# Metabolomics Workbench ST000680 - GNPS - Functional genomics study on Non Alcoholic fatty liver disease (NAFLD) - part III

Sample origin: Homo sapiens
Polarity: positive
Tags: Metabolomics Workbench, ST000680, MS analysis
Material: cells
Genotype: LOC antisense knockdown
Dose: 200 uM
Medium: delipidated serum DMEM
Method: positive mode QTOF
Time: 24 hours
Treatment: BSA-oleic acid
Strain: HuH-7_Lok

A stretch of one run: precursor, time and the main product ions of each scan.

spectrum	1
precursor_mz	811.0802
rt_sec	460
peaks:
(751.5745, 100.00)
(627.5861, 99.82)
(669.5773, 52.00)
(648.6216, 28.79)
(670.5764, 26.14)
(184.0726, 25.73)
(630.6166, 14.99)
(626.5791, 13.75)
(811.0816, 12.52)
(752.5852, 12.06)
(787.6868, 10.80)
(630.6479, 9.66)
(264.2611, 6.70)
(280.2776, 6.44)
(793.6884, 6.19)
(787.6488, 6.17)
(752.5211, 6.03)
(750.5400, 6.02)

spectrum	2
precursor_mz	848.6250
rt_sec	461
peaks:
(790.6314, 100.00)
(707.5926, 31.01)
(184.0731, 18.72)

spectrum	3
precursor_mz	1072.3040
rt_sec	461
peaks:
(1072.3038, 100.00)
(355.0718, 16.50)
(445.1182, 11.91)
(429.0828, 11.07)
(371.1012, 10.35)
(1037.2520, 8.04)
(503.1049, 5.41)
(281.0537, 4.93)
(1037.3099, 3.50)
(341.0121, 2.87)
(663.4656, 2.49)
(415.0323, 2.11)
(266.9955, 1.75)
(665.4735, 1.49)
(341.0210, 1.34)
(682.4865, 1.32)
(297.0909, 1.25)
(221.0849, 1.20)

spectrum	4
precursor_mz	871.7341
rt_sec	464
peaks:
(813.6832, 100.00)
(871.7318, 24.93)
(184.0733, 14.18)

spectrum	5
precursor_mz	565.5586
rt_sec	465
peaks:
(565.5635, 100.00)
(310.3124, 25.37)
(282.2793, 22.68)
(309.3300, 9.59)
(327.3389, 8.05)
(281.2989, 7.97)
(299.3064, 6.22)
(547.5579, 1.59)

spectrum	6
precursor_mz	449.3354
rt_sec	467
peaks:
(449.3375, 100.00)
(59.0637, 59.33)
(368.3462, 2.60)

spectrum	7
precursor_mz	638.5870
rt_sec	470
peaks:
(603.5261, 100.00)
(340.2915, 17.11)
(339.2886, 10.97)
(621.5363, 10.94)
(341.2969, 10.74)
(338.2774, 5.12)
(602.5251, 4.49)

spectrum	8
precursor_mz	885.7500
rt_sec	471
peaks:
(827.6948, 100.00)
(885.7497, 23.75)
(184.0730, 11.43)

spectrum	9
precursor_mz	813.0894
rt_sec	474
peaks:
(794.6744, 100.00)
(184.0728, 43.22)
(632.6254, 28.13)
(264.2686, 13.64)
(753.5908, 13.29)
(265.2711, 12.96)
(614.6146, 10.18)
(631.6187, 10.08)
(630.6156, 6.56)
(629.5977, 6.50)
(795.6755, 4.73)
(266.2757, 4.47)

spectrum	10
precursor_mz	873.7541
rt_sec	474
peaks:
(815.6964, 100.00)
(184.0730, 11.72)

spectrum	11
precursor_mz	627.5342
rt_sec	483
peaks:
(627.5388, 100.00)
(592.5382, 22.55)
(339.2885, 10.96)
(328.2907, 7.97)
(340.2913, 7.32)
(327.2875, 6.33)
(341.3044, 1.57)
(610.5484, 1.39)

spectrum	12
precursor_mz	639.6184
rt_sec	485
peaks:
(604.5353, 100.00)
(340.2920, 63.62)
(339.2881, 60.25)
(622.5465, 17.24)
(603.5334, 13.07)
(606.1497, 7.61)
(606.5193, 7.42)
(266.2560, 6.57)
(265.2525, 6.41)
(605.9561, 4.32)

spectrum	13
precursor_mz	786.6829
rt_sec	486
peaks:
(624.6265, 100.00)
(184.0729, 66.56)
(606.6161, 56.43)

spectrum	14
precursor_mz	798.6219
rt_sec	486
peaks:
(780.6700, 100.00)
(618.6168, 50.05)
(264.2679, 19.08)
(600.6064, 13.53)
(636.6251, 7.09)
(739.5593, 6.62)

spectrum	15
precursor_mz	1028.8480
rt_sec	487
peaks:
(638.5726, 100.00)
(603.5335, 92.29)
(391.2837, 75.44)
(339.2886, 13.24)
(621.5417, 10.48)
(149.0226, 7.10)
(279.1598, 5.84)

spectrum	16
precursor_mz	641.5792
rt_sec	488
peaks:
(606.5447, 100.00)
(641.5750, 38.33)
(341.2966, 11.72)
(340.2928, 9.25)
(604.5410, 6.55)
(605.5427, 6.38)
(342.3011, 5.91)
(624.5496, 4.53)
(339.2880, 4.31)

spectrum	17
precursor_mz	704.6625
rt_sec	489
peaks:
(704.6670, 100.00)
(184.0738, 11.05)
(59.0640, 9.62)
(628.6213, 3.70)
(687.5652, 2.84)
(628.5912, 1.48)
(305.2256, 1.38)
(313.2822, 0.70)

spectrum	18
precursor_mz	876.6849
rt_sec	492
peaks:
(876.6812, 100.00)
(818.6851, 19.70)
(184.0730, 6.87)
(577.5183, 6.51)
(735.6334, 4.20)
(603.5283, 3.48)
(817.6010, 2.21)
(817.7029, 2.19)

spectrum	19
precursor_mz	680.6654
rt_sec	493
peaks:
(663.4518, 100.00)
(607.3901, 31.20)
(551.3261, 21.73)
(495.2652, 19.74)
(439.2037, 4.50)

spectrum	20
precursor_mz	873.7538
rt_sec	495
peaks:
(815.6952, 100.00)
(184.0723, 25.24)
(185.0749, 4.14)

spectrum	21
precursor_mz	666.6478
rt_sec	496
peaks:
(631.5563, 100.00)
(649.5673, 21.77)
(342.3072, 10.13)
(341.3008, 10.00)
(364.2912, 8.15)
(340.2923, 7.71)
(365.2974, 7.29)
(343.3105, 6.12)
(648.6274, 4.60)
(630.5546, 4.58)
(366.3085, 4.05)

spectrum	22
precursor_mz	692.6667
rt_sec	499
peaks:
(657.5733, 100.00)
(675.5779, 86.10)
(340.2923, 47.18)
(392.3225, 30.80)
(339.2889, 29.94)
(341.2950, 26.37)
(393.3279, 23.28)
(391.3192, 13.16)
(318.2878, 9.06)
(414.2702, 6.97)
(577.5161, 4.82)
(317.2841, 4.74)
(656.5772, 4.58)
(319.2863, 4.21)
(300.2750, 4.07)

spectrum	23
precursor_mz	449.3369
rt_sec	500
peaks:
(449.3402, 100.00)
(59.0629, 48.12)
(428.8256, 12.25)
(428.8474, 7.15)

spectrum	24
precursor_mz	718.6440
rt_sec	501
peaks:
(718.6411, 100.00)
(577.5240, 15.26)
(603.5295, 12.17)
(642.6179, 5.01)
(184.0716, 3.20)
(418.3316, 2.98)
(59.0618, 2.34)
(695.5796, 1.92)
(603.5698, 1.79)
(423.3631, 1.71)
(701.6183, 1.65)
(695.5492, 1.64)
(701.5931, 1.38)
(311.2530, 1.38)
(683.6043, 1.09)
(340.2880, 0.96)
(312.2632, 0.92)
(339.2803, 0.86)

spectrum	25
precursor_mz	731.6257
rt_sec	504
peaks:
(731.6195, 100.00)
(630.6161, 14.05)
(184.0724, 12.24)
(59.0627, 7.26)
(671.5400, 2.26)
(646.5184, 2.21)
(671.5948, 1.88)
(625.5038, 1.45)
(341.2993, 1.34)
(185.0788, 1.18)
(404.3043, 1.17)
(714.5905, 1.16)
(678.5533, 1.13)
(612.5967, 1.08)
(590.5931, 1.06)
(378.2809, 0.85)
(378.2985, 0.85)
(377.2944, 0.85)

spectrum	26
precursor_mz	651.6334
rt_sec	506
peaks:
(633.6271, 100.00)
(651.6331, 33.30)
(265.2708, 19.64)
(264.2665, 11.73)
(266.2736, 11.60)
(615.6161, 9.19)
(631.6208, 6.73)
(632.6263, 4.92)

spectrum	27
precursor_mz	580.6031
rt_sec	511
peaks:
(580.5973, 100.00)
(562.5914, 17.40)
(301.1418, 16.38)
(302.1438, 16.20)
(268.2985, 8.63)
(240.2685, 6.76)
(312.3264, 3.68)
(563.5098, 2.93)
(281.2473, 2.51)
(340.3582, 2.25)
(286.3090, 1.67)
(517.4718, 1.30)
(517.4495, 0.92)
(340.3709, 0.79)
(563.4843, 0.77)

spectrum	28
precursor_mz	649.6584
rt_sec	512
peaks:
(631.6184, 100.00)
(264.2685, 21.70)
(265.2720, 16.88)
(613.6093, 13.40)
(262.2527, 5.04)

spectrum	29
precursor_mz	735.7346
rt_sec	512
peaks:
(735.7277, 100.00)
(88.1129, 19.65)
(630.6177, 14.00)
(184.0721, 7.45)
(648.6267, 6.17)
(59.0627, 1.94)
(185.0770, 1.31)
(264.2687, 1.26)
(612.6067, 1.24)
(675.5171, 1.04)
(262.2516, 0.95)
(631.5748, 0.94)

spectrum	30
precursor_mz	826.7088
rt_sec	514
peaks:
(808.7028, 100.00)
(826.6990, 85.60)
(646.6474, 44.95)
(628.6397, 12.67)
(264.2674, 11.39)
(278.2819, 10.58)
(664.6564, 5.26)
(767.5904, 5.09)
